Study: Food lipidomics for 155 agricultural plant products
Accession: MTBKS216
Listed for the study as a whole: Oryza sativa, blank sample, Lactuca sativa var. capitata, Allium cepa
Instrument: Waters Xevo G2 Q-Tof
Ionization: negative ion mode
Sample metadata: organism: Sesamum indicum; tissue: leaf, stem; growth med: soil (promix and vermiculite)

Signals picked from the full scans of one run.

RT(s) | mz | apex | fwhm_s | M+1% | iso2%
528 | 695.460 | 4.0e2 | 2 | - | -
528 | 219.848 | 3.4e2 | 3 | - | -
528 | 109.043 | 6.2e2 | 1 | - | -
528 | 144.881 | 5.0e2 | 7 | - | -
528 | 263.889 | 1.9e2 | 2 | - | -
528 | 344.182 | 1.5e2 | 2 | - | -
529 | 319.231 | 1.8e2 | 5 | - | -
529 | 672.474 | 3.1e2 | 1 | - | -
529 | 115.923 | 1.5e2 | 3 | - | -
529 | 142.880 | 2.3e2 | 4 | - | -
529 | 159.977 | 2.2e2 | 2 | - | -
529 | 1066.853 | 1.3e2 | 2 | - | -
529 | 130.043 | 1.2e2 | 2 | - | -
529 | 243.956 | 2.2e2 | 2 | - | -
529 | 107.022 | 1.7e2 | 2 | - | -
530 | 299.207 | 6.6e2 | 3 | - | -
530 | 134.037 | 2.5e2 | 1 | - | -
530 | 199.807 | 1.8e2 | 2 | - | -
530 | 322.719 | 4.3e2 | 4 | - | -
530 | 939.551 | 3.4e2 | 2 | - | -
530 | 221.842 | 3.3e2 | 2 | - | -
530 | 1041.822 | 3.9e2 | 2 | - | -
530 | 693.448 | 2.8e2 | 4 | - | -
530 | 430.624 | 1.1e2 | 3 | - | -
530 | 109.042 | 6.8e2 | 2 | - | -
530 | 695.472 | 5.4e2 | 2 | - | -
530 | 1039.831 | 3.3e2 | 3 | - | -
530 | 199.801 | 2.7e2 | 2 | - | -
531 | 195.809 | 2.9e2 | 3 | - | -
531 | 670.465 | 2.1e2 | 3 | - | -
531 | 106.042 | 2.0e2 | 2 | - | -
531 | 137.025 | 1.4e2 | 2 | - | -
531 | 134.033 | 1.8e2 | 1 | - | -
531 | 159.973 | 1.5e2 | 1 | - | -
531 | 157.933 | 1.4e2 | 2 | - | -
531 | 694.456 | 2.0e2 | 2 | - | -
531 | 197.807 | 5.2e2 | 2 | - | -
531 | 697.482 | 3.2e2 | 2 | - | -
532 | 123.058 | 1.6e2 | 2 | - | -
532 | 1066.847 | 4.3e2 | 1 | - | -
532 | 101.932 | 1.5e2 | 2 | - | -
532 | 671.471 | 4.7e2 | 2 | - | -
532 | 197.810 | 3.4e2 | 2 | - | -
532 | 734.462 | 2.3e2 | 2 | - | -
532 | 146.968 | 2.2e2 | 3 | - | -
532 | 695.476 | 2.1e2 | 2 | - | -
532 | 182.840 | 1.7e2 | 3 | - | -
533 | 938.536 | 2.8e2 | 2 | - | -
533 | 191.022 | 2.4e2 | 3 | - | -
533 | 150.064 | 5.2e2 | 1 | - | -
533 | 136.054 | 1.5e2 | 4 | - | -
533 | 243.951 | 1.3e2 | 2 | - | -
533 | 144.883 | 4.2e2 | 2 | - | -
533 | 322.713 | 2.9e2 | 2 | - | -
533 | 1051.849 | 2.3e2 | 3 | - | -
533 | 693.447 | 1.5e2 | 2 | - | -
533 | 670.436 | 1.1e2 | 2 | - | -
534 | 257.820 | 3.1e2 | 1 | - | -
534 | 693.459 | 2.9e2 | 2 | - | -
534 | 142.884 | 2.6e2 | 4 | - | -
534 | 221.850 | 1.8e2 | 2 | - | -
535 | 148.050 | 2.1e2 | 2 | - | -
535 | 123.054 | 1.9e2 | 2 | - | -
535 | 669.449 | 3.5e2 | 2 | - | -
535 | 101.934 | 3.2e2 | 2 | - | -
535 | 157.930 | 1.3e2 | 2 | - | -
536 | 187.943 | 2.0e2 | 2 | - | -
536 | 146.963 | 1.6e2 | 1 | - | -
536 | 299.198 | 5.2e2 | 2 | - | -
536 | 937.537 | 2.7e2 | 3 | - | -
536 | 134.896 | 1.4e2 | 2 | - | -
536 | 573.534 | 1.3e2 | 2 | - | -
537 | 320.718 | 2.7e2 | 5 | - | -
537 | 344.182 | 2.5e2 | 1 | - | -
537 | 195.810 | 4.2e2 | 8 | - | -
537 | 255.825 | 1.4e2 | 2 | - | -
537 | 672.479 | 1.3e2 | 4 | - | -
537 | 300.205 | 1.3e2 | 3 | - | -
538 | 695.461 | 2.6e2 | 3 | - | -
538 | 669.447 | 2.5e2 | 1 | - | -
538 | 200.857 | 1.3e2 | 1 | - | -
538 | 671.464 | 5.6e2 | 3 | - | -
538 | 191.019 | 1.7e2 | 3 | - | -
538 | 146.963 | 4.3e2 | 4 | - | -
538 | 693.458 | 2.6e2 | 2 | - | -
539 | 109.040 | 5.9e2 | 6 | - | -
539 | 221.842 | 5.7e2 | 2 | - | -
539 | 219.845 | 4.8e2 | 3 | - | -
539 | 697.479 | 1.4e2 | 2 | - | -
539 | 673.491 | 1.3e2 | 2 | - | -
539 | 182.840 | 3.0e2 | 1 | - | -
539 | 142.884 | 2.1e2 | 2 | - | -
539 | 573.526 | 1.4e2 | 4 | - | -
539 | 257.815 | 1.3e2 | 3 | - | -
540 | 320.714 | 3.1e2 | 4 | - | -
540 | 142.041 | 2.2e2 | 2 | - | -
540 | 199.803 | 1.8e2 | 4 | - | -
540 | 101.935 | 2.2e2 | 2 | - | -
541 | 186.065 | 1.5e2 | 2 | - | -
541 | 191.021 | 2.3e2 | 2 | - | -
